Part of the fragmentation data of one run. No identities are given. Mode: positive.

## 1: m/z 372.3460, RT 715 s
{"ions": [[95.0869, 17.36], [97.0649, 8.21], [97.1058, 4.95], [99.0821, 8.21], [109.0999, 4.57], [112.9958, 5.26], [121.1026, 10.15], [123.1177, 11.47], [135.1185, 5.45], [151.1214, 5.39], [201.8655, 4.39], [281.0480, 4.57], [283.2616, 100.00], [284.2664, 18.18], [285.0178, 9.65], [297.3040, 4.51], [325.3283, 8.46]]}

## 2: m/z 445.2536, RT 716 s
{"ions": [[105.0315, 10.35], [121.0622, 19.25], [149.0263, 14.73], [151.0027, 8.16], [165.0892, 13.40], [167.1010, 16.69], [171.0120, 11.21], [185.1139, 49.34], [189.0171, 24.98], [223.0683, 9.14], [224.0799, 8.04], [226.0486, 15.34], [277.2171, 9.63], [301.1480, 32.76], [302.1400, 8.53], [315.1144, 16.56], [317.7989, 8.16], [333.1304, 65.43], [333.1731, 15.83], [334.1281, 23.51], [443.2266, 8.89], [445.2555, 100.00]]}

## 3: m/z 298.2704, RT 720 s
{"ions": [[95.0496, 7.20], [95.0861, 100.00], [96.0874, 10.86], [96.1019, 6.21], [97.0642, 10.60], [97.0976, 7.13], [100.0754, 7.20], [105.0708, 12.49], [107.0849, 23.16], [109.1007, 50.93], [117.0746, 8.17], [119.1041, 8.63], [121.1015, 30.81], [123.0832, 6.28], [131.0843, 8.76], [133.1002, 9.35], [135.1177, 16.87], [145.1016, 7.78], [147.1126, 10.27], [149.1315, 15.70], [155.1085, 9.48], [256.2595, 6.28]]}

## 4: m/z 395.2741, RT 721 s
{"ions": [[116.0509, 13.64], [127.9962, 10.05], [167.0137, 13.51], [171.0045, 11.24], [175.0071, 10.64], [179.0138, 11.24], [181.0290, 9.81], [185.0092, 10.17], [224.0473, 12.44], [271.0666, 9.81], [279.1165, 10.05], [283.1398, 9.93], [331.1408, 12.56], [333.1622, 24.65], [334.1562, 9.57], [334.1882, 12.08], [335.1648, 100.00], [336.1780, 22.49], [351.1541, 10.77], [352.1657, 12.56], [353.1724, 67.24], [395.2692, 9.81]]}

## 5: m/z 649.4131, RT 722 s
{"ions": [[115.9615, 7.78], [153.1287, 6.99], [195.0593, 5.96], [333.1658, 9.93], [334.1607, 30.27], [335.1641, 95.17], [336.1748, 19.38], [337.1715, 7.78], [349.1627, 6.59], [350.1661, 15.49], [351.1627, 100.00], [352.1687, 27.00], [352.1937, 23.19], [353.1759, 53.86], [354.1722, 8.98], [354.2122, 7.46], [355.1758, 13.02], [367.2100, 6.59], [371.1906, 7.62], [394.4594, 5.32], [410.2951, 5.64], [452.1293, 6.51]]}

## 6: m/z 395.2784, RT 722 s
{"ions": [[129.9682, 10.47], [149.0175, 11.45], [164.9950, 12.54], [183.0520, 9.81], [252.0975, 11.67], [264.0792, 10.80], [265.0831, 11.02], [271.0634, 18.54], [283.1198, 10.80], [285.1253, 13.85], [331.1380, 13.42], [333.1580, 58.54], [333.1953, 14.61], [334.1602, 14.61], [335.1664, 100.00], [336.1596, 12.32], [336.2043, 10.58], [337.1705, 18.32], [351.1580, 14.61], [353.1780, 74.61], [354.1876, 10.25], [367.1934, 10.14]]}

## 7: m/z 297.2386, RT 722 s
{"ions": [[95.0864, 100.00], [96.0867, 11.05], [97.0656, 23.90], [97.1021, 27.29], [105.0681, 9.86], [107.0881, 39.94], [109.1011, 44.63], [111.1159, 12.85], [119.0837, 24.71], [119.9577, 11.25], [121.1010, 27.00], [123.0824, 9.86], [123.1210, 10.56], [125.0959, 11.55], [127.1126, 9.96], [133.1027, 15.04], [135.1175, 25.10], [139.1144, 10.56], [145.0985, 10.06], [147.1127, 14.84], [153.1268, 15.83], [169.1282, 9.66]]}

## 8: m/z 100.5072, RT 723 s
{"ions": [[94.9455, 61.46], [95.9523, 100.00], [96.0088, 72.88], [97.9353, 57.15], [98.9561, 60.00]]}

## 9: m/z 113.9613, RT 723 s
{"ions": [[95.9865, 7.14], [96.0146, 9.51], [96.0815, 21.66], [97.0082, 12.39], [98.0071, 100.00], [99.0027, 27.66], [99.9565, 10.39], [100.0068, 18.65], [100.9573, 37.04], [101.0033, 10.26], [103.9496, 7.89], [105.0122, 6.01], [107.0117, 41.55], [108.0095, 7.14], [108.9598, 21.28], [109.9461, 7.01]]}

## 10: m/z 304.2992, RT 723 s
{"ions": [[106.0368, 14.17], [106.0856, 13.06], [106.9670, 12.78], [109.0331, 12.78], [121.0371, 14.44], [124.0756, 14.17], [129.8772, 17.22], [131.9295, 13.33], [148.9996, 14.17], [149.0959, 12.78], [156.9799, 14.17], [167.0984, 15.28], [168.0807, 12.78], [173.0748, 22.78], [177.8687, 16.66], [197.0314, 13.06], [199.1117, 15.28], [220.8618, 14.44], [227.9232, 13.89], [276.0579, 14.17], [278.8712, 14.44], [304.3000, 100.00]]}

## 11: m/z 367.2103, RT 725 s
{"ions": [[95.0851, 11.45], [97.1006, 8.06], [113.0576, 11.45], [124.1138, 5.77], [135.1151, 6.27], [148.0583, 4.58], [172.0067, 5.09], [187.0782, 4.67], [199.8775, 9.08], [207.8263, 4.83], [215.0135, 4.67], [221.0980, 5.60], [243.8434, 4.58], [255.0893, 5.17], [261.1191, 4.75], [279.1612, 4.75], [285.2827, 4.83], [289.2065, 6.36], [298.9279, 4.67], [324.3293, 100.00], [325.3233, 6.45], [330.6753, 6.27]]}

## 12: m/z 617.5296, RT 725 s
{"ions": [[318.2422, 41.21], [319.2426, 13.83], [319.2742, 4.83], [320.2567, 100.00], [321.2579, 23.80]]}

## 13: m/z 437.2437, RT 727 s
{"ions": [[95.0855, 26.54], [96.0859, 4.80], [109.1013, 9.19], [113.0952, 29.54], [127.1088, 7.86], [149.0233, 100.00], [150.0283, 15.12], [165.0159, 15.91], [168.9956, 4.86], [180.0334, 9.36], [181.0106, 8.76], [191.0035, 5.22], [198.0253, 5.22], [204.0245, 5.28], [293.0445, 4.86], [334.1845, 5.28], [335.1671, 20.29], [336.1647, 13.27], [351.1855, 5.46], [353.1805, 13.39], [354.1813, 5.70], [387.4603, 4.74]]}

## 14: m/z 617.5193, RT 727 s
{"ions": [[109.1010, 4.58], [317.2030, 4.08], [318.2391, 88.96], [319.2386, 17.52], [320.2541, 100.00], [321.2597, 34.86], [322.2777, 5.20], [335.1629, 6.16], [349.1504, 4.87], [353.1852, 4.20], [367.1542, 5.58], [615.3165, 9.82]]}

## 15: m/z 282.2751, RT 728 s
{"ions": [[95.0859, 100.00], [97.0664, 21.11], [97.1026, 27.64], [97.9698, 7.41], [98.0995, 8.18], [100.0762, 11.02], [105.0715, 20.85], [107.0845, 26.61], [109.1019, 29.37], [111.0803, 17.22], [113.9673, 10.60], [119.0850, 8.96], [121.0982, 21.53], [123.1127, 14.82], [128.1383, 6.98], [133.0989, 13.95], [135.1169, 26.37], [149.0182, 10.25], [149.1339, 7.92], [150.0266, 15.59], [160.9908, 7.06], [240.2586, 7.84]]}

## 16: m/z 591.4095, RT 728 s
{"ions": [[133.0923, 2.89], [183.0540, 2.97], [226.9959, 3.01], [253.0215, 3.13], [267.1452, 2.32], [278.0931, 3.17], [293.1993, 2.36], [299.0561, 2.36], [320.2551, 5.29], [320.8907, 2.36], [332.8366, 2.89], [350.8701, 2.24], [390.0846, 2.97], [405.0309, 2.56], [417.8007, 2.48], [495.1629, 2.52], [507.4030, 2.40], [515.3930, 3.01], [515.9468, 2.24], [569.0563, 2.76], [575.4203, 3.82], [591.4109, 100.00]]}

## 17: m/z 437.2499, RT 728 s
{"ions": [[95.0859, 18.37], [109.0996, 14.54], [113.0947, 29.88], [127.1149, 14.17], [149.0216, 100.00], [165.0195, 22.22], [180.0328, 21.12], [181.0140, 12.43], [181.0573, 11.15], [199.0267, 11.88], [224.0463, 11.98], [246.0741, 11.06], [252.0449, 11.43], [330.1612, 10.51], [333.1624, 14.17], [335.1711, 99.80], [336.1668, 20.65], [337.1965, 11.98], [351.1721, 11.33], [353.1729, 36.47], [353.2238, 11.88], [354.1865, 20.47]]}

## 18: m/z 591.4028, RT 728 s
{"ions": [[109.1134, 2.49], [133.0810, 3.66], [209.0189, 2.53], [209.9923, 2.21], [245.0039, 2.29], [255.1465, 2.37], [256.0331, 2.58], [267.1505, 5.67], [274.9035, 2.98], [293.1954, 2.41], [317.2183, 3.42], [318.2550, 2.94], [320.2528, 6.52], [329.1365, 3.66], [355.0674, 4.35], [356.0834, 2.25], [369.0533, 2.37], [400.7627, 3.10], [410.8458, 2.94], [457.0413, 2.41], [465.3074, 2.78], [591.4094, 100.00]]}

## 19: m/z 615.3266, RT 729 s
{"ions": [[133.0841, 5.88], [166.0909, 6.04], [190.0468, 4.75], [270.1513, 4.59], [282.0241, 5.00], [317.2324, 5.96], [318.2397, 100.00], [319.2458, 27.56], [320.2560, 45.53], [321.2619, 14.34], [331.1445, 6.45], [335.2262, 5.08], [341.9343, 4.51], [370.2502, 4.59], [378.4291, 4.75], [390.3091, 4.51], [435.0237, 4.51], [436.8156, 4.83], [441.0094, 5.40], [469.4545, 4.51], [527.2661, 4.83], [597.2438, 5.32]]}

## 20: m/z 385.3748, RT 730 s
{"ions": [[116.0683, 4.93], [133.1036, 4.40], [149.0481, 6.34], [161.9836, 4.40], [207.0368, 16.26], [223.0617, 37.04], [225.0426, 38.04], [281.0526, 4.64], [297.2804, 6.22], [299.0549, 7.57], [324.3238, 100.00], [325.3362, 17.14], [331.1753, 4.40], [344.1474, 4.23], [351.4028, 5.58], [353.1675, 5.93], [361.2684, 4.23]]}

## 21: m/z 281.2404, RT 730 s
{"ions": [[95.0862, 45.61], [97.0652, 7.14], [97.1025, 37.35], [100.0716, 7.51], [105.0701, 13.54], [107.0858, 16.89], [109.1009, 30.74], [111.0793, 11.68], [111.1184, 6.99], [119.0877, 9.45], [121.0261, 12.20], [121.1052, 15.99], [125.0965, 6.55], [133.1015, 10.42], [134.1052, 7.14], [135.1141, 6.55], [137.0916, 7.07], [140.9885, 6.55], [149.0229, 100.00], [150.0236, 11.76], [168.9545, 6.10], [190.8680, 10.57]]}

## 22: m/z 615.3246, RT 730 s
{"ions": [[129.9912, 8.01], [169.9961, 7.29], [182.0994, 6.82], [219.2142, 6.70], [244.1404, 6.70], [265.1436, 7.42], [318.2405, 100.00], [318.3248, 6.82], [319.2488, 14.83], [320.2532, 59.91], [321.2572, 11.00], [351.9293, 9.93], [405.7776, 6.70], [409.4091, 7.65], [416.7724, 6.58], [459.0379, 7.54], [462.9472, 9.81], [466.1822, 6.82], [471.1625, 6.46], [485.1682, 7.42], [566.1338, 7.42], [615.3306, 68.65]]}

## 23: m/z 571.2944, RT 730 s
{"ions": [[125.0954, 91.69], [126.9967, 66.67], [131.0809, 73.84], [145.0955, 65.48], [169.0423, 65.48], [186.0117, 67.85], [193.9882, 100.00], [244.1211, 69.07], [269.1893, 67.85], [301.1327, 66.67], [320.3564, 77.38], [335.0413, 73.84], [335.1824, 84.52], [338.0500, 69.07], [341.9757, 85.74], [351.1695, 83.33], [356.0838, 65.48], [405.8893, 73.84], [422.8349, 85.74], [481.3253, 71.43], [505.0391, 65.48], [569.2966, 66.67]]}

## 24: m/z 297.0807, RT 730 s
{"ions": [[95.0853, 100.00], [97.1004, 16.83], [105.0691, 35.08], [107.0884, 29.81], [109.0684, 16.13], [109.1014, 62.74], [119.0835, 20.68], [121.0996, 48.22], [133.1057, 16.69], [135.1156, 21.25], [148.1199, 12.27], [153.1268, 14.12], [161.1315, 20.83], [203.0152, 12.55], [225.0403, 22.83], [248.9923, 17.26], [265.0182, 27.10], [266.0252, 16.98], [266.9973, 42.80], [281.0557, 34.23], [282.0536, 22.40], [283.0237, 31.10]]}

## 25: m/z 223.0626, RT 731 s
{"ions": [[95.9768, 9.91], [96.9375, 12.65], [97.9693, 100.00], [100.9327, 30.18], [113.9647, 37.06], [114.9476, 13.94], [116.9725, 32.32], [117.9768, 15.23], [126.9683, 18.40], [127.9770, 12.79], [128.9649, 11.49], [132.9570, 11.49], [141.9627, 11.93], [149.0211, 12.79], [151.0381, 11.21], [178.9667, 20.12], [191.0018, 94.68], [192.0028, 11.64], [206.9827, 10.20], [207.0351, 33.91], [209.0115, 58.20], [210.0157, 10.49]]}

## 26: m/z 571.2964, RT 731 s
{"ions": [[109.0994, 5.93], [129.9640, 6.04], [150.0330, 5.48], [186.0832, 6.04], [221.0750, 5.59], [225.0584, 5.37], [246.0585, 6.38], [249.0519, 6.82], [269.1473, 5.26], [351.1493, 5.26], [353.3712, 6.93], [359.1655, 5.15], [365.4012, 5.93], [375.4304, 6.04], [418.7706, 5.82], [426.9924, 5.26], [446.0690, 5.93], [466.7411, 5.59], [503.9867, 5.03], [532.9675, 5.03], [540.3433, 5.59], [571.3007, 100.00]]}

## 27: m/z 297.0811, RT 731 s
{"ions": [[95.0865, 100.00], [97.0645, 12.88], [97.1024, 14.67], [99.0814, 20.17], [105.0777, 16.39], [107.0852, 23.95], [109.1023, 39.40], [111.1177, 10.22], [117.9564, 10.99], [121.1035, 24.89], [123.1156, 12.27], [147.1161, 21.97], [207.0347, 29.00], [208.0323, 13.13], [225.0510, 18.88], [248.9975, 21.89], [265.0172, 45.48], [267.0005, 32.28], [268.9979, 11.51], [281.0516, 12.02], [283.0311, 41.21], [284.0184, 11.07]]}

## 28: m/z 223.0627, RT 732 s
{"ions": [[96.9382, 14.10], [96.9712, 8.33], [97.9684, 100.00], [105.0712, 8.89], [113.9399, 6.91], [114.9521, 9.56], [116.9700, 13.06], [118.9427, 7.00], [126.9694, 11.64], [131.9658, 6.34], [141.9537, 6.43], [151.0263, 16.47], [159.9832, 7.38], [164.9984, 6.72], [189.0198, 10.69], [190.0253, 9.75], [190.9997, 66.21], [193.0004, 9.94], [207.0317, 22.14], [209.0100, 49.95], [210.0144, 12.87], [211.0100, 11.64]]}

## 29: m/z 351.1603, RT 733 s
{"ions": [[113.9649, 47.29], [140.9962, 21.88], [145.0148, 25.29], [152.9956, 33.67], [153.0175, 23.29], [155.0122, 23.58], [165.0006, 24.72], [165.0368, 30.40], [167.0132, 59.08], [169.0305, 32.67], [177.0083, 27.71], [187.0158, 25.56], [189.0092, 22.86], [199.0336, 23.29], [236.0521, 21.88], [237.0539, 79.25], [239.0742, 37.50], [253.0643, 27.27], [255.0627, 56.84], [289.1592, 22.16], [349.1486, 100.00], [351.1575, 66.89]]}

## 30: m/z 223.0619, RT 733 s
{"ions": [[95.9723, 13.49], [96.9366, 12.38], [96.9812, 13.73], [97.9688, 100.00], [98.9703, 9.03], [99.9719, 12.62], [107.0481, 14.23], [112.9654, 10.89], [113.9678, 34.28], [114.9478, 8.66], [116.9783, 9.90], [118.9495, 14.60], [126.9671, 10.64], [128.9405, 8.66], [131.9705, 11.26], [133.0123, 13.24], [137.0043, 12.38], [141.9605, 8.79], [191.0004, 74.12], [207.0283, 29.83], [209.0120, 53.32], [210.0100, 17.94]]}

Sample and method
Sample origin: Penicillium solitum
Acquired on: compact
Study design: Wild type and laeA regulator mutant Penicillium solitum were grown on cheese curd agar and extracted with acetonitrile. The design compares the secondary metabolite profiles of the mutant with wild type, with an uninoculated agar control.
Preparation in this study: Cultures grown on Cheese Curd Agar, extracted with acetonitrile, analysed by LC-MS/MS on a Bruker compact instrument.
Medium: Cheese Curd Agar
Genotype: laeA knockout
Extract: acetonitrile
Method: LC-MS/MS, Bruker compact
Study: 20200304 WT laeA P.solitum extracts
Keywords: fungi, laeA
